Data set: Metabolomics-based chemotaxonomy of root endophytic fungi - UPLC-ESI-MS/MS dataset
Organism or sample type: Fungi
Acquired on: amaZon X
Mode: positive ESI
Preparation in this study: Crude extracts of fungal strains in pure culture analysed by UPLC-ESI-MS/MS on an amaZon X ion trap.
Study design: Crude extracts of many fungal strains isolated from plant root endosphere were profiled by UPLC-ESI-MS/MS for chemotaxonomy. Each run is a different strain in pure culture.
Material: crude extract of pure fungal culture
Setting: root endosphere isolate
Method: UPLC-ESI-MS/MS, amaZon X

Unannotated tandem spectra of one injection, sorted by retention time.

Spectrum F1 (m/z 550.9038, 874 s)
227.160 9 | 296.276 10 | 298.352 100 | 299.360 27 | 313.214 6 | 327.256 5 | 344.297 5 | 390.352 5 | 393.195 10 | 425.204 5 | 449.411 4 | 450.333 8 | 461.313 5 | 463.347 4 | 465.190 6 | 487.220 6 | 489.391 6 | 503.261 9 | 504.278 8 | 505.259 13 | 506.325 9 | 507.200 8 | 507.421 6 | 515.346 5 | 531.458 8 | 532.230 7 | 533.411 8 | 534.340 15

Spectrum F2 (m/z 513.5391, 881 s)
178.203 40 | 233.159 34 | 237.898 38 | 283.271 73 | 285.234 32 | 299.178 28 | 312.313 43 | 313.183 40 | 319.209 38 | 327.135 38 | 343.241 26 | 345.022 42 | 350.350 37 | 367.336 46 | 399.492 30 | 443.741 44 | 445.147 46 | 446.678 31 | 451.117 76 | 457.148 28 | 466.367 27 | 469.384 100 | 474.212 34 | 492.865 30 | 495.245 50 | 498.054 26 | 499.709 26 | 511.421 39

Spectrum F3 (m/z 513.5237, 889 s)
187.038 19 | 216.980 27 | 233.194 23 | 256.311 85 | 283.288 100 | 284.274 53 | 285.203 20 | 311.208 29 | 327.147 100 | 328.145 23 | 363.208 18 | 375.192 19 | 387.206 18 | 397.161 31 | 398.203 20 | 444.733 22 | 466.385 21 | 467.370 18 | 468.419 17 | 469.218 33 | 469.477 20 | 471.229 89 | 472.029 18 | 494.368 51 | 495.271 64 | 496.287 42 | 497.253 30 | 511.337 53

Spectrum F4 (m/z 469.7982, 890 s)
175.112 21 | 185.112 10 | 230.236 13 | 231.156 11 | 258.232 11 | 270.260 100 | 271.237 17 | 283.202 50 | 315.035 13 | 328.266 9 | 342.180 16 | 353.269 9 | 365.170 12 | 368.252 11 | 369.312 12 | 381.249 25 | 395.175 11 | 405.087 10 | 414.356 9 | 422.452 10 | 425.113 9 | 438.236 8 | 450.420 21 | 451.185 42 | 451.464 12 | 452.120 12 | 452.330 33 | 453.384 18

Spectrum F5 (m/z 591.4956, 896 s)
241.156 7 | 310.284 5 | 337.289 5 | 388.085 6 | 448.392 10 | 451.161 10 | 461.316 5 | 477.301 10 | 491.420 5 | 498.553 5 | 530.348 7 | 531.298 5 | 538.397 5 | 545.079 5 | 545.421 8 | 547.279 5 | 549.207 19 | 550.376 6 | 554.708 5 | 559.053 5 | 571.322 5 | 572.432 14 | 573.343 16 | 573.644 8 | 574.556 12 | 575.276 14 | 589.339 100 | 591.488 10

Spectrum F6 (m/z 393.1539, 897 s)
149.082 23 | 171.125 19 | 173.131 33 | 185.108 15 | 195.159 13 | 199.106 13 | 211.116 27 | 213.136 23 | 227.168 15 | 251.111 24 | 253.186 16 | 265.122 54 | 267.187 41 | 268.159 100 | 269.158 84 | 270.170 17 | 279.017 16 | 281.202 17 | 283.210 14 | 295.175 27 | 296.184 37 | 297.176 14 | 305.228 14 | 307.160 13 | 309.209 23 | 323.172 13 | 335.231 43 | 375.253 26

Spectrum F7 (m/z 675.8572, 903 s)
285.072 14 | 329.078 4 | 336.182 6 | 389.153 82 | 390.199 20 | 391.208 5 | 419.180 58 | 420.185 12 | 421.073 4 | 437.131 8 | 463.152 6 | 481.266 5 | 541.323 100 | 542.316 31 | 543.319 11 | 563.316 9 | 645.283 15 | 656.276 4 | 657.483 23 | 658.341 13 | 658.514 6 | 659.495 6 | 673.403 4

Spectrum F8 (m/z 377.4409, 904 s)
157.142 5 | 183.099 13 | 185.164 8 | 197.143 6 | 199.165 8 | 209.126 8 | 211.175 6 | 213.158 12 | 223.193 5 | 227.172 6 | 237.157 9 | 249.108 4 | 251.144 42 | 252.165 13 | 253.160 23 | 254.136 6 | 265.152 6 | 269.188 8 | 279.193 6 | 283.197 16 | 284.203 5 | 293.184 100 | 294.214 25 | 297.246 13 | 307.207 22 | 308.276 5 | 311.226 7 | 335.268 7

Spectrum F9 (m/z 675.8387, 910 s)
283.141 17 | 336.138 69 | 337.185 20 | 350.253 21 | 389.156 100 | 408.197 35 | 417.254 16 | 419.137 64 | 449.342 18 | 464.414 15 | 516.543 15 | 541.298 92 | 542.311 36 | 546.349 18 | 549.205 44 | 563.304 79 | 564.279 18 | 603.447 17 | 631.331 21 | 632.968 18 | 635.024 15 | 655.520 16 | 656.381 43 | 657.302 36 | 658.351 26 | 673.054 22 | 673.422 76 | 674.005 14

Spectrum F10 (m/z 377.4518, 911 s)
155.133 5 | 157.150 6 | 183.152 9 | 185.135 7 | 197.138 8 | 199.136 4 | 209.190 8 | 211.140 6 | 213.169 8 | 223.183 7 | 227.208 7 | 237.143 6 | 251.164 43 | 252.220 10 | 253.201 24 | 265.179 4 | 269.230 8 | 279.198 8 | 283.209 13 | 293.178 100 | 294.191 21 | 297.220 14 | 307.215 20 | 308.210 5 | 311.267 4 | 335.240 10

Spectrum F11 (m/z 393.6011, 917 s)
199.140 10 | 211.138 6 | 227.174 6 | 251.169 5 | 267.195 20 | 268.173 100 | 269.136 34 | 270.200 7 | 283.245 4 | 291.184 5 | 309.202 5 | 335.263 15

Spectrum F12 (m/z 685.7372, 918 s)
196.118 41 | 265.052 5 | 293.022 9 | 379.460 11 | 427.178 32 | 501.303 31 | 548.182 19 | 548.379 10 | 552.749 10 | 565.896 4 | 567.336 100 | 583.256 8 | 585.178 21 | 586.273 11 | 629.240 13 | 639.335 23 | 639.934 52 | 640.368 90 | 641.180 27 | 647.490 14 | 651.395 9 | 664.868 26 | 681.339 30 | 681.533 10 | 683.334 13

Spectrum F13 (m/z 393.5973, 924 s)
199.112 8 | 211.143 10 | 213.156 5 | 227.150 5 | 251.195 8 | 267.175 22 | 268.146 100 | 269.138 34 | 270.132 5 | 309.140 6 | 335.254 13

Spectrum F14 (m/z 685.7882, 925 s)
469.114 22 | 483.678 67 | 497.990 34 | 556.269 8 | 599.178 49 | 599.503 4 | 640.237 100 | 641.116 26 | 641.399 77 | 642.423 58 | 669.548 9 | 683.179 34

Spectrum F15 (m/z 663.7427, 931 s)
495.268 15 | 496.247 5 | 551.281 60 | 552.300 22 | 607.323 100 | 608.271 40 | 609.309 6

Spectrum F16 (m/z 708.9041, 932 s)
607.343 23 | 608.283 8 | 663.382 100 | 664.365 42 | 665.366 7

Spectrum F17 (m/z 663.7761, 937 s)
495.237 14 | 496.210 5 | 549.286 4 | 550.312 4 | 551.286 63 | 552.282 25 | 607.303 100 | 608.283 44 | 609.295 7

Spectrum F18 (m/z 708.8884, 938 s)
607.351 24 | 608.320 11 | 663.392 100 | 663.627 8 | 664.335 48 | 665.373 7

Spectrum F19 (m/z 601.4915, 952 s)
283.266 11 | 312.298 5 | 318.272 4 | 319.367 4 | 349.146 100 | 350.190 20 | 371.186 4 | 415.000 4 | 415.236 5 | 415.426 6 | 459.311 16 | 460.308 4 | 545.246 6 | 546.493 4 | 552.494 5 | 555.238 5 | 560.334 5 | 599.363 12

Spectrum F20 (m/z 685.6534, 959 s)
196.108 7 | 429.014 5 | 431.030 7 | 445.192 4 | 640.280 100 | 641.288 35 | 642.182 5 | 668.522 6 | 680.376 5 | 681.164 11 | 681.555 11 | 682.376 4 | 682.981 8 | 683.370 23 | 683.514 6

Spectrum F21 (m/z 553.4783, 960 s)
229.084 18 | 270.280 8 | 298.325 5 | 311.348 8 | 313.179 9 | 327.157 12 | 354.341 6 | 397.250 54 | 398.283 14 | 399.269 4 | 548.511 12 | 549.442 5 | 551.399 100

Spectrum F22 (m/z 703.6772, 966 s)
285.048 12 | 298.272 11 | 337.080 15 | 389.124 100 | 390.153 20 | 409.285 11 | 419.116 38 | 420.118 21 | 435.178 10 | 463.286 9 | 502.230 42 | 503.325 25 | 525.380 10 | 552.303 13 | 569.301 52 | 570.393 29 | 575.425 13 | 580.023 10 | 623.225 14 | 656.242 14 | 667.398 16 | 673.497 13 | 674.410 9 | 685.347 42 | 686.262 9 | 693.085 21 | 701.401 30 | 701.628 18

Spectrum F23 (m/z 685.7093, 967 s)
196.091 8 | 404.241 4 | 429.037 5 | 639.952 11 | 640.279 100 | 641.240 30 | 642.285 10 | 668.380 6 | 682.108 16 | 682.430 11 | 682.803 10 | 683.080 12 | 683.464 27

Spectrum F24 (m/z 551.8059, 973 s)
260.147 24 | 269.105 20 | 272.178 24 | 278.084 24 | 282.111 24 | 311.178 21 | 323.181 32 | 335.072 20 | 343.191 23 | 365.104 33 | 371.173 26 | 424.398 23 | 436.366 20 | 465.214 100 | 480.242 26 | 485.460 22 | 505.328 34 | 507.059 38 | 507.274 33 | 517.386 21 | 519.490 24 | 532.393 52 | 532.753 36 | 533.311 33 | 534.239 49 | 534.478 32 | 535.406 39 | 541.153 20

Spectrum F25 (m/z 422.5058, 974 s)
134.138 37 | 135.133 5 | 148.139 13 | 194.056 5 | 195.109 23 | 196.105 9 | 260.232 14 | 268.294 6 | 274.238 8 | 288.274 4 | 296.181 18 | 297.106 4 | 322.313 8 | 336.245 100 | 337.242 36 | 338.278 11 | 350.300 12 | 351.239 8 | 377.212 21 | 378.248 5 | 420.326 6

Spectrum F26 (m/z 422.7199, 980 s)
134.139 62 | 135.108 7 | 148.089 14 | 195.097 11 | 196.091 4 | 238.223 5 | 260.256 5 | 274.275 10 | 296.246 18 | 322.241 7 | 336.274 100 | 337.277 56 | 338.277 10 | 350.215 8 | 351.315 4

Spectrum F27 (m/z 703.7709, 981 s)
243.106 6 | 263.113 22 | 419.155 76 | 420.171 15 | 569.310 100 | 570.367 40 | 571.277 5 | 683.447 7 | 699.332 5 | 701.323 5

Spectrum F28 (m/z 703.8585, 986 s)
263.027 7 | 263.211 7 | 284.991 4 | 419.154 77 | 420.138 18 | 421.114 7 | 525.393 8 | 534.178 4 | 569.309 100 | 570.354 44 | 571.180 7 | 676.897 7 | 680.179 7 | 682.515 10 | 685.381 6 | 686.522 5 | 698.647 7

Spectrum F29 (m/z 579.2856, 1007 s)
228.085 4 | 322.217 5 | 325.104 6 | 327.213 6 | 397.213 4 | 443.346 5 | 507.260 13 | 559.481 5 | 561.175 4 | 562.233 8 | 562.467 12 | 577.370 100 | 577.698 14

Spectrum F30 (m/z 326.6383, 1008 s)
133.084 8 | 158.156 25 | 158.910 27 | 184.121 13 | 185.131 15 | 187.207 100 | 201.053 10 | 212.084 9 | 230.866 10 | 241.035 11 | 242.231 14 | 256.022 9 | 257.241 7 | 266.955 11 | 268.053 8 | 270.214 17 | 278.178 14 | 296.335 11 | 296.931 8 | 304.078 20 | 307.304 10 | 309.211 9 | 310.250 18
